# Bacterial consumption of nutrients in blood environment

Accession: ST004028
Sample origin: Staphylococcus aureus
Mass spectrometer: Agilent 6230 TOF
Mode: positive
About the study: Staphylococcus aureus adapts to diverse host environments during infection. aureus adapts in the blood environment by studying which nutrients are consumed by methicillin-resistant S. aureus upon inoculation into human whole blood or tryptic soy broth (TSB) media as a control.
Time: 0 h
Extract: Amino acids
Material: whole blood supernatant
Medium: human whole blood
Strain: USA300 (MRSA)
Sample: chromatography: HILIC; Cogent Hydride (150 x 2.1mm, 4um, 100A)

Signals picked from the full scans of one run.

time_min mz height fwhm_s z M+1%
20.60 325.158 7.6e3 10 - -
20.62 313.998 1.2e4 202 - -
20.63 184.550 1.2e4 232 - -
20.65 279.126 1.4e4 47 - -
20.65 327.075 1.1e4 37 - -
20.65 266.109 8.3e3 40 - -
20.67 311.028 1.5e4 63 - -
20.67 172.087 1.2e4 112 - -
20.67 199.081 1.0e4 7 - -
20.67 154.073 8.1e3 172 - -
20.68 219.128 8.2e3 9 - -
20.70 241.097 3.5e4 47 - -
20.70 228.096 2.7e4 42 - -
20.70 161.132 2.4e4 612 - -
20.70 179.542 8.5e3 20 - -
20.75 305.120 1.2e4 19 - -
20.77 200.026 1.5e4 7 - -
20.77 327.144 1.2e4 7 - -
20.77 175.031 7.8e3 9 - -
20.80 413.226 9.2e3 231 - -
20.80 209.183 8.4e3 36 - -
20.82 246.066 2.1e4 8 - -
20.82 246.124 1.4e4 24 - -
20.82 248.087 1.3e4 12 - -
20.82 352.955 9.0e3 57 - -
20.83 235.107 1.4e4 5 - -
20.83 234.112 1.4e4 30 - -
20.83 254.117 8.7e3 14 - -
20.85 142.068 1.0e4 43 - -
20.85 179.540 9.6e3 16 - -
20.88 199.085 1.0e4 23 - -
20.88 325.161 8.7e3 28 - -
20.90 302.973 9.3e3 30 - -
20.92 293.133 2.5e4 39 - -
20.92 280.159 1.1e4 15 - -
20.92 296.157 9.8e3 33 - -
20.92 216.085 8.8e3 29 - -
20.93 171.089 2.0e4 127 - -
20.93 112.552 1.6e4 135 - -
20.93 281.134 1.3e4 80 - -
